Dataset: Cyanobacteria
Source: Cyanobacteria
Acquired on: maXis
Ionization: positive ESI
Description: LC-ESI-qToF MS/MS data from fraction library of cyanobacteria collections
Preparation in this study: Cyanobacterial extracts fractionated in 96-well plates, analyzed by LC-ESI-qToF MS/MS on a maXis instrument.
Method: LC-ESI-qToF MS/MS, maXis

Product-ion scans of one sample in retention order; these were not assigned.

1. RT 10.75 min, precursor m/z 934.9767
# MZ|rel. int.
158.9641|29
174.9426|23
213.0936|16
219.1790|16
226.9539|40
311.2880|21
320.8660|21
323.1102|16
352.8111|17
362.9365|21
365.2342|16
379.1072|17
379.8980|16
388.8493|28
415.1717|30
416.1760|27
430.9106|26
471.2386|35
488.7980|18
498.9068|24
498.9513|16
520.5742|21
522.5950|100
527.2945|39
528.3026|19
690.8735|18
770.8707|18
785.5699|16

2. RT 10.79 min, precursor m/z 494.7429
# MZ|rel. int.
135.0023|7
217.2003|7
226.9508|100
233.0761|7
242.2816|18
254.2901|9
259.7869|8
261.1229|9
270.3159|10
294.9444|14
309.9449|8
341.3085|8
362.9262|20
396.1643|8
427.2689|8
430.9217|13
455.3104|15
456.3041|8
463.2804|22
469.8053|8
471.7910|8
491.2914|10
491.4434|13
491.8098|8
492.2985|14
492.4079|8
492.5604|8
493.2202|8

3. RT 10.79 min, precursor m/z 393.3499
# MZ|rel. int.
158.9624|31
186.8917|37
226.9478|100
253.8714|35
269.0668|44
326.2838|38
329.2374|33
339.2053|40
378.2361|28
391.1975|60
391.2408|33
391.2683|37

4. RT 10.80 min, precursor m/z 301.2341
# MZ|rel. int.
99.0821|60
159.1155|42
184.8850|100
185.8854|35
258.2753|45
299.1077|49
299.2192|35

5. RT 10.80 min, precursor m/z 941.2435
# MZ|rel. int.
151.0696|3
158.9621|5
226.9521|28
236.9839|4
265.9634|7
266.9559|3
288.9231|4
294.9399|5
300.9724|4
313.1798|4
317.9590|4
362.9247|6
401.2104|4
430.9135|4
442.2968|5
498.9045|5
504.7464|3
522.5963|100
523.6024|38
524.6028|11
525.6186|4
537.7894|4
537.9233|5
634.8805|5
734.8164|4
770.8574|5
773.4863|4
936.5468|4

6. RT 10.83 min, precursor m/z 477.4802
# MZ|rel. int.
133.9775|36
221.1415|33
228.2673|40
256.2990|35
256.9589|30
270.3165|37
270.9785|100
304.9688|38
337.1537|34
359.2007|33
433.3276|33
437.2426|37
441.2927|59
442.2667|46
446.2638|38
459.2845|33
473.3474|38
474.7468|35
475.0981|25
475.2151|35
475.2542|30
475.3107|42
475.4975|23

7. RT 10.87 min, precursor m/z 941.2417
# MZ|rel. int.
81.9469|8
226.9500|21
227.2008|10
362.9240|12
369.8832|10
430.9037|8
481.3239|8
481.6776|9
490.8616|9
492.5605|10
494.5631|9
508.5833|24
522.3853|8
522.5953|100
523.6015|62
524.6012|21
601.2248|8
610.9785|10
634.7908|8
634.8822|19
677.7067|10
729.7678|8
770.0116|9
771.3871|13
805.3555|9
879.3130|10
881.2850|10
939.2793|10

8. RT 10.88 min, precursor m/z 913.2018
# MZ|rel. int.
190.8260|10
226.9530|25
266.9710|9
270.9822|12
283.0465|9
294.9363|9
329.2003|9
336.9209|11
356.9144|9
362.9249|12
374.1665|10
401.9344|9
430.9159|15
438.5033|9
441.2996|15
456.8422|11
480.5542|12
494.5642|100
495.5667|65
495.6639|9
496.5709|14
522.5884|10
540.9946|11
699.0906|10
753.8796|9
910.5602|19
911.5954|10
911.6997|12

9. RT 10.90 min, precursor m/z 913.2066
# MZ|rel. int.
173.1515|7
200.9459|11
217.1143|8
224.0980|7
226.9496|16
247.1338|7
265.9717|12
270.9753|7
305.9627|8
339.3174|7
362.9264|9
388.8497|7
401.9343|7
437.9241|7
441.1406|7
441.3018|10
494.5659|100
495.5728|25
496.5635|12
497.5710|9
508.5963|13
519.2784|7
524.8480|7
537.2796|7
645.9037|7
702.8618|8
881.0779|9
910.7503|8

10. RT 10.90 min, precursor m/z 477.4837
# MZ|rel. int.
135.0052|94
187.0514|55
196.9911|65
234.0177|56
240.2626|55
242.2800|67
256.2971|61
262.9061|61
265.1695|56
267.1596|61
270.9851|70
271.9779|73
290.1272|79
290.1848|83
338.1345|53
339.0975|70
343.2213|62
359.8752|56
441.2969|91
443.7314|58
460.2809|82
463.3888|62
473.5583|53
474.3183|86
474.3639|100
475.0957|76
475.2966|56
475.7910|65

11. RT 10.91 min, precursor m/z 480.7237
# MZ|rel. int.
107.9616|6
169.1243|6
197.9809|6
200.1089|5
226.9519|8
232.1310|6
265.9735|6
293.1786|5
298.1704|5
325.0539|6
349.8814|5
358.2046|6
405.8731|6
406.0696|6
409.4610|6
411.2306|6
427.2775|5
433.0114|6
441.2971|100
442.3018|39
443.3056|9
451.4097|5
455.3113|10
476.3290|8
476.3812|7
477.2717|7
477.3097|24
478.3155|13

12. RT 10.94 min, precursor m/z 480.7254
# MZ|rel. int.
144.9276|9
149.0214|9
151.1300|10
156.9309|8
173.1618|8
191.9848|8
209.0366|11
228.2636|11
231.0620|10
242.2791|9
256.2982|8
257.2995|7
275.1642|7
282.3269|8
285.1424|10
293.1680|7
325.0862|7
369.1522|9
412.0945|9
413.2830|9
433.3370|12
441.2996|100
442.2980|42
443.2869|10
478.2299|8
478.3097|10
478.5857|7
479.1649|9

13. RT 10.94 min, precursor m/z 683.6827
# MZ|rel. int.
150.1281|57
153.0318|48
158.9603|46
184.9778|54
210.1198|51
226.9571|100
271.0733|73
287.1452|51
290.1405|51
305.1606|47
307.1052|59
362.9285|57
420.8783|54
430.9046|76
460.9168|52
480.3329|47
495.2620|65
529.2927|56
557.2909|56
613.3509|87
614.3665|49
628.4439|49
660.8059|53
663.4346|76
680.5580|57
681.3913|86
681.4570|46
682.1111|46

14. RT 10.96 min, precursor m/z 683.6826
# MZ|rel. int.
150.1240|46
158.9637|67
177.0088|61
198.2332|46
214.1194|69
216.1303|61
226.9470|100
228.8745|61
243.1212|49
261.1154|48
270.3075|54
274.1521|51
315.2243|68
369.1603|58
378.8148|52
480.4250|55
498.8934|51
522.5804|51
553.3713|54
597.3320|50
612.8785|52
614.4024|52
628.4695|48
636.4363|52
642.2880|62
659.4313|58
681.3689|60
681.4143|60

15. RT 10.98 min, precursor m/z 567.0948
# MZ|rel. int.
90.9790|9
90.9980|9
125.9946|10
158.9655|26
226.9509|100
226.9939|11
228.9589|12
247.2059|9
252.8791|8
283.3044|9
284.3000|9
289.0505|7
294.9385|32
302.2084|10
311.2904|7
362.9256|74
363.1178|9
363.9199|13
364.9326|9
430.9120|47
520.5865|7
523.2585|8
551.2903|7
564.3727|11
564.5966|15
564.8520|10
565.3325|11
565.4670|15

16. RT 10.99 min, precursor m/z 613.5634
# MZ|rel. int.
134.9999|53
160.9677|76
197.9755|64
209.1088|56
226.9670|72
227.9573|57
241.2694|54
242.9258|51
248.0984|64
283.2575|62
284.8237|69
304.9717|61
320.8740|75
339.0684|53
362.9320|69
404.9122|58
408.9302|57
442.8938|61
472.9050|54
521.7985|60
578.8800|56
593.5211|60
608.2126|64
610.4050|89
610.5754|56
611.3346|89
611.3840|100
611.9431|54

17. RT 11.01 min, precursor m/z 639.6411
# MZ|rel. int.
97.1009|35
157.0979|37
191.1419|34
223.1425|35
226.9495|51
242.9408|48
243.9405|38
265.9658|68
270.1500|35
274.1483|34
283.2603|100
331.1740|32
339.2509|32
362.9185|35
371.2347|40
408.1933|32
430.9120|57
437.1951|48
549.3380|35
567.8627|34
569.3162|41
571.3200|35
575.3891|32
597.1176|33
622.5510|35
636.5306|32
637.4007|51
637.5406|42

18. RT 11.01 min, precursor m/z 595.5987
# MZ|rel. int.
158.9647|63
190.0869|39
215.0926|44
226.9494|95
254.2855|35
256.2623|39
264.1235|34
300.1703|40
303.1411|34
362.9296|56
430.9144|37
438.4983|41
442.8636|49
456.8461|58
458.9492|35
469.2373|37
473.1117|41
509.2628|46
510.2708|56
515.3718|37
525.2885|74
526.2895|62
527.2901|37
542.2949|37
547.2535|40
551.8360|35
554.4756|37
593.5217|100

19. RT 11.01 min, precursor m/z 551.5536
# MZ|rel. int.
113.1289|34
122.0957|100
132.9861|49
145.9691|44
226.9489|80
227.0864|33
229.0217|34
243.9436|45
268.2890|41
277.1713|39
283.9741|34
298.3424|36
377.2090|40
404.9193|35
413.9464|38
430.9143|62
465.5204|36
467.1748|38
470.2119|44
476.4547|46
481.2586|88
482.2776|49
486.8483|34
487.5642|37
505.4322|39
506.5557|38
548.5687|35
548.8577|37

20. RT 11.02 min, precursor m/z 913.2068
# MZ|rel. int.
216.9322|10
226.8945|10
226.9489|13
265.9606|16
268.9967|8
294.9393|8
306.8888|9
362.9359|11
369.0908|8
378.8688|9
386.2402|10
419.8540|10
420.8943|10
430.9137|12
480.5486|21
481.5491|24
494.5634|100
495.5676|40
500.9239|12
515.7558|10
553.8900|8
566.8958|14
744.8848|12
804.8185|9
835.6420|10
870.2773|8
898.7304|9
910.2830|8

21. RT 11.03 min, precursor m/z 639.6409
# MZ|rel. int.
108.0818|35
122.9327|36
127.0370|35
133.0844|33
155.0688|35
216.0942|32
219.8458|35
226.9539|82
228.9518|32
236.1799|50
283.2574|44
284.2600|51
311.3067|38
363.9186|40
365.2197|36
371.0995|32
401.9452|33
416.8044|38
427.3022|40
449.2208|34
494.5652|32
507.1322|36
557.2561|33
569.3199|100
572.8843|35
625.8156|41
637.2972|33
637.3491|33

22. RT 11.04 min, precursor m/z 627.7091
# MZ|rel. int.
94.0658|41
199.1719|40
216.9257|34
226.9493|68
227.9494|36
245.0039|31
265.2105|34
276.0916|32
284.8089|31
312.2974|32
326.8743|31
352.7969|39
357.1496|34
359.1643|35
359.3793|31
363.9222|36
370.8121|46
375.2048|50
404.9342|38
489.0315|34
491.9666|32
525.2927|31
544.2414|36
559.9839|31
624.3679|58
624.6215|63
624.7159|41
625.3922|100

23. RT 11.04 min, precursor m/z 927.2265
# MZ|rel. int.
158.9618|6
226.9505|20
294.9371|3
320.8605|8
323.1168|4
336.9230|3
362.9222|7
430.9161|7
443.7799|4
447.9059|4
456.8387|7
479.4202|4
494.4811|4
494.5656|100
495.5664|41
496.5696|7
508.5774|6
523.5792|4
610.2578|4
610.9019|4
632.8542|4
649.9023|4
718.8237|4
759.4977|4
815.5656|5
860.7443|4
869.6503|3
925.6683|4

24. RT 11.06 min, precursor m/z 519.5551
# MZ|rel. int.
100.8841|19
106.9507|18
184.8868|18
226.9482|19
236.2567|21
240.2712|20
270.3167|100
271.3221|19
314.9690|18
349.1731|18
371.1384|18
392.7508|19
406.7868|19
407.2365|20
442.2978|41
454.3476|18
455.3083|47
464.1040|21
477.3074|18
478.2626|23
485.2902|28
485.7993|23
503.4828|19
516.8527|21
517.2230|24
517.2656|18
517.3738|52
519.5589|25

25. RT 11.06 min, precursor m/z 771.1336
# MZ|rel. int.
153.0512|9
158.9643|36
165.0191|10
226.9498|100
227.9524|11
228.9567|10
237.0802|10
265.9651|11
294.9422|9
321.8645|9
329.2462|9
362.9246|61
420.8856|9
430.9126|42
432.8490|9
460.8133|9
460.9286|10
466.3315|9
498.8945|34
499.8890|10
566.8853|29
631.8270|13
634.8851|10
646.9086|11
704.7879|9
767.5248|12
767.6697|9
769.4609|9

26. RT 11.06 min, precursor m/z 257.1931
# MZ|rel. int.
129.9854|100
239.1498|95
255.1874|80

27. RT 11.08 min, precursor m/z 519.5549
# MZ|rel. int.
161.0128|31
177.0455|35
223.8535|33
226.9487|29
241.0896|35
270.3143|54
271.2894|36
271.3170|31
297.1269|29
298.3389|33
381.0253|30
407.2413|70
432.9241|37
441.3041|30
442.3028|100
442.8760|31
443.3159|36
451.4093|33
455.3085|86
477.3071|35
485.3258|39
485.7815|35
490.6711|30
516.2801|37
517.2908|60
517.3732|78
517.4583|33
519.5599|36

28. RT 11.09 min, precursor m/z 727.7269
# MZ|rel. int.
115.0972|49
133.0801|39
154.0229|45
174.9311|38
193.1472|39
200.9504|52
226.9504|97
243.9405|56
252.8722|97
267.1786|46
294.9344|41
301.1639|43
320.8660|41
325.0716|43
343.2208|38
362.9274|49
394.0577|41
456.3184|38
469.9401|38
505.2889|40
572.3668|39
589.0972|38
592.8133|38
593.8301|53
660.7921|41
685.4362|100
724.4865|41
725.4326|98

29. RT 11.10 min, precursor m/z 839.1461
# MZ|rel. int.
95.0857|9
129.9854|8
158.9621|25
164.9170|9
216.9201|8
226.9499|100
227.9537|8
265.9582|13
279.0822|8
294.9341|12
311.9320|8
359.8853|9
362.9235|13
430.9133|26
438.5225|8
485.3776|8
498.8982|17
532.9554|7
537.9098|10
566.8860|13
567.8818|9
634.8779|11
702.8635|27
771.5066|9
772.4879|9
834.7203|8
836.5817|13
837.0410|9

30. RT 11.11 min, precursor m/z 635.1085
# MZ|rel. int.
107.9737|11
155.1161|11
158.9621|42
162.9422|9
165.0854|8
200.0971|10
201.1173|9
226.9513|80
227.9557|21
229.1116|10
271.1545|9
361.3549|10
362.9252|100
382.1363|8
401.9409|12
430.9126|35
431.9124|10
433.9507|9
491.0582|8
495.8452|9
498.8972|17
500.8975|10
502.9514|12
567.4443|9
569.3026|13
570.3253|14
595.5043|9
633.4573|33

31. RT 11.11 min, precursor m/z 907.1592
# MZ|rel. int.
158.9655|19
226.9510|100
265.9596|9
270.9776|10
294.9359|17
316.2308|10
325.0925|10
334.9064|10
336.9196|12
362.9286|14
364.9349|10
388.8170|13
430.9119|13
441.3230|10
455.3192|10
494.5654|51
534.9740|10
566.8964|23
605.8942|10
634.8777|11
702.8637|23
770.8474|29
771.4852|10
771.8383|10
838.8430|12
903.5528|13
904.5090|10
904.5714|13

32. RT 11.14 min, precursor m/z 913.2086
# MZ|rel. int.
158.9655|13
200.9482|9
215.1274|10
226.9508|38
257.1011|8
265.9629|14
273.1966|10
300.9944|7
336.9235|7
342.0086|8
362.9313|8
372.9654|9
378.8993|8
430.8436|8
430.9120|12
472.9943|8
480.5465|15
494.5654|100
495.5655|48
510.8636|8
522.5933|7
566.9756|8
587.0746|8
605.9080|12
675.7375|7
796.7877|7
846.6528|9
913.2090|8

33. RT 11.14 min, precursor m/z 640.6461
# MZ|rel. int.
122.0981|33
129.9866|38
150.1040|32
158.9638|32
158.9839|31
199.0992|32
200.9510|55
212.2448|32
213.0718|40
241.1357|35
247.1019|38
265.9646|68
283.2603|100
309.3334|32
432.9733|32
440.9764|32
482.7948|39
495.3274|34
559.5469|42
569.3292|44
570.3239|32
576.3864|32
582.9259|36
606.2394|32
626.3393|40
638.3958|38
638.4872|44
638.6786|33

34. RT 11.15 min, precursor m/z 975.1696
# MZ|rel. int.
158.9636|16
226.9507|100
228.9568|9
265.9547|17
268.9444|11
294.9380|9
305.1064|10
351.1066|18
355.0663|9
362.9238|21
363.9363|10
391.2776|9
430.9124|32
438.4998|14
439.5042|11
441.2981|14
494.5663|12
513.2325|9
555.4925|10
558.8650|9
566.8943|10
572.9713|10
702.8643|22
770.8552|12
838.8542|13
896.6730|10
971.6337|11
972.7388|9

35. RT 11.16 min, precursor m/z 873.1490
# MZ|rel. int.
200.9624|12
215.0838|9
226.9495|100
265.9612|25
282.9655|13
294.9395|17
301.2225|10
362.9233|22
401.9311|11
430.9202|13
438.4995|30
439.5029|18
441.2979|27
443.3073|9
455.3095|31
456.3145|11
498.8966|18
566.8856|20
567.8813|13
634.8733|19
651.2640|10
660.7949|10
702.8734|10
703.8629|10
741.8688|19
773.4039|11
805.3987|9
870.6083|14

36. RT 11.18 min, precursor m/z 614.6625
# MZ|rel. int.
205.0418|35
210.1190|36
242.9247|39
243.9399|41
270.9741|48
276.1578|64
289.2082|49
296.2281|44
311.3065|42
316.1245|43
347.1758|40
390.1930|100
391.1827|35
392.1906|41
409.3429|43
432.8030|38
433.0514|44
447.8891|38
481.2389|39
502.3148|85
503.3151|46
504.3265|37
515.8855|38
549.8450|37
585.3250|37
594.5950|35
611.4874|41
612.9103|50

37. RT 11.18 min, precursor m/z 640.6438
# MZ|rel. int.
122.0935|79
134.0895|62
158.9592|59
165.0163|62
200.9479|63
216.9228|62
226.9497|100
266.1836|53
283.2830|71
335.1430|68
371.1537|63
430.9160|66
433.8468|55
435.0911|66
436.7655|56
436.9554|77
455.3146|63
503.1519|58
504.7511|60
504.9221|55
507.3250|56
553.2923|62
554.3101|55
637.4530|62
637.8600|56
638.5336|78
638.6191|56
638.6675|56

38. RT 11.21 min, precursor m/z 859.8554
# MZ|rel. int.
158.9625|52
226.9491|94
228.9487|37
244.9883|38
265.9614|50
270.8823|32
315.1628|46
320.8639|36
362.9244|51
378.8754|33
388.8440|51
401.9333|36
430.9108|36
438.5017|100
441.2989|70
442.2968|64
457.9465|32
469.9474|37
494.5590|49
554.9238|36
556.7675|32
556.8477|36
559.3859|43
566.8929|31
690.8884|31
719.8642|35
727.8734|33
789.4106|33

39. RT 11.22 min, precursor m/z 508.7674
# MZ|rel. int.
107.0700|42
129.9831|33
139.0730|53
141.0512|36
184.8907|36
187.0508|41
213.0077|40
226.9631|38
238.8759|41
243.1172|39
257.2956|35
260.1250|32
280.2969|32
303.1246|58
304.9740|36
391.2141|36
441.3033|100
442.2992|88
453.7707|35
463.2383|32
465.2491|32
469.3238|55
471.1003|33
505.5117|37
506.3025|37
506.5182|38
506.5580|55
507.1505|38

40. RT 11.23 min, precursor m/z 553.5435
# MZ|rel. int.
122.0982|5
135.1169|7
183.0985|6
199.0850|5
213.9468|5
215.0193|6
226.9471|7
271.1185|6
283.3267|6
298.3473|6
352.8928|6
385.8172|6
431.2357|6
441.2161|10
453.9191|5
493.4379|7
496.3112|6
497.2788|100
497.4241|6
498.2820|48
499.2846|26
522.2601|6
550.6213|34
551.1293|5
551.3564|54
551.4692|6
551.6255|17
551.8330|7

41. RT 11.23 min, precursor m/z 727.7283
# MZ|rel. int.
122.1002|42
165.0113|40
184.8917|54
187.0127|33
201.0711|48
217.1165|32
226.9520|61
301.9167|34
311.1839|35
350.2044|41
430.9176|31
439.8152|32
473.1022|43
521.8828|31
524.8340|36
537.4115|42
547.9107|32
589.1348|37
592.8218|82
595.9257|36
607.1653|37
657.3230|33
685.4384|100
686.4419|87
687.4780|37
690.3976|31
696.7649|49
725.4111|50

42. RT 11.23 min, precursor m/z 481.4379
# MZ|rel. int.
109.1015|14
128.9529|21
149.0210|16
227.1940|14
242.9249|14
266.0994|19
275.1470|17
338.1590|16
344.1461|14
345.9055|14
362.9457|16
401.2471|16
434.3322|17
441.2988|100
442.1637|18
442.3069|13
474.2932|16
477.8142|27
478.3828|15
479.2535|30

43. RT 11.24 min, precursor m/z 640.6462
# MZ|rel. int.
108.0807|95
136.1110|43
144.9943|42
161.9303|44
174.9571|59
209.0361|44
226.9482|83
265.9599|88
282.3128|74
283.2634|100
301.1703|53
307.8022|43
311.3174|45
311.8723|60
336.9291|46
362.9252|61
412.1904|44
423.1132|65
508.9581|42
535.8166|47
543.2303|51
559.3489|67
569.3233|52
570.3274|42
570.8386|56
574.4242|52
636.6298|47
638.2626|46

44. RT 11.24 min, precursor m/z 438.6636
# MZ|rel. int.
99.0773|52
158.9636|50
172.1155|60
173.1535|63
186.2222|75
214.2548|54
227.9473|48
232.9800|57
242.2863|49
243.2909|100
249.8933|49
265.9662|52
269.1430|58
271.1479|54
277.2336|52
284.2918|99
292.3470|56
300.6938|48
303.2215|61
304.9704|63
315.1557|54
316.1670|50
366.8912|57
369.2849|50
399.2485|46
436.3789|57
436.7115|73
437.1400|48

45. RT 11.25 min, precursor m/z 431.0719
# MZ|rel. int.
90.9729|6
149.0201|12
158.9637|29
159.9688|7
184.8911|6
226.9503|100
227.0769|6
227.9525|10
228.0254|7
228.9531|6
294.9379|8
320.8673|12
324.3358|5
345.1693|5
347.6692|8
360.1457|6
362.9304|10
363.1882|6
415.2583|6
416.2726|6
428.7310|6
429.1706|10
429.2570|4
429.3192|45

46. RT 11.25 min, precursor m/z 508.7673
# MZ|rel. int.
158.9661|48
227.1969|48
243.1264|43
244.1172|50
254.2808|67
256.2688|38
256.3028|42
257.2891|44
298.3417|46
306.8986|46
381.1798|57
395.7414|55
434.3279|49
438.2444|46
441.3038|100
442.2928|70
458.3131|50
467.2254|39
469.3291|68
470.3375|61
478.2970|43
482.3135|53
491.9580|40
500.5398|45
505.3416|40
506.2833|41
506.5413|43
506.5631|69

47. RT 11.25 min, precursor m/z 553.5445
# MZ|rel. int.
122.1010|10
162.9422|7
203.1372|7
213.0135|7
216.1148|7
218.0821|7
226.9529|7
269.2997|9
270.2868|7
294.9521|7
309.1161|7
420.8907|7
430.9051|7
442.2555|8
454.1733|8
465.2457|7
479.2767|7
493.5747|7
497.2773|70
497.3351|9
498.2760|26
499.2751|10
509.3575|7
519.7935|7
534.5597|7
550.6256|24
551.3531|100
551.6334|39

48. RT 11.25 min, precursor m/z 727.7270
# MZ|rel. int.
120.9879|35
216.9288|48
218.9292|37
225.1171|44
226.9499|47
252.8758|73
265.9630|53
271.9775|39
291.2151|41
313.2617|46
354.8857|36
362.9266|37
391.2672|36
403.2144|39
495.3668|36
499.4190|39
539.8682|36
562.2231|36
592.8150|41
651.8928|37
659.8171|37
685.4393|100
686.4327|90
686.4918|40
687.4424|63
687.8586|36
725.0313|38
725.2671|42

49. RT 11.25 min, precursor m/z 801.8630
# MZ|rel. int.
158.9642|34
216.9317|13
226.9500|100
227.9533|15
242.9279|13
329.1810|13
345.3209|12
362.9254|13
368.3449|14
389.8534|17
395.2072|12
396.2482|12
430.9131|26
441.2978|12
463.8164|12
488.8117|12
497.8456|13
498.9061|21
529.8772|12
537.9235|13
566.4918|15
566.8819|15
634.8585|12
689.4252|13
737.5261|14
794.2715|13
798.4820|13
799.4757|39

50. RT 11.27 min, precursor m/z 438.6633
# MZ|rel. int.
84.9787|70
186.2229|73
187.2193|73
212.2385|70
213.8330|79
214.2552|65
229.0781|68
233.9192|77
253.8762|74
265.9660|58
281.1734|62
284.2959|53
301.9716|77
315.1681|100
329.3648|58
367.1920|77
371.1656|50
388.7105|64
389.8451|55
391.2726|59
398.7631|62
406.2118|79
410.1844|55
435.2071|77
435.3067|86
436.1910|55
436.2899|92
437.1437|59

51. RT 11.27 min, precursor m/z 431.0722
# MZ|rel. int.
129.0295|6
158.9651|24
180.9692|5
184.8824|4
184.9040|5
226.9510|100
227.1516|4
227.9506|16
228.9542|7
294.9336|6
311.2906|11
320.8580|6
362.9260|6
363.7987|5
365.1169|5
374.2686|7
375.2007|5
388.8439|5
405.9517|4
415.2538|4
428.2951|4
429.1550|4
429.2105|7
429.2526|5
429.3165|19
429.3725|5
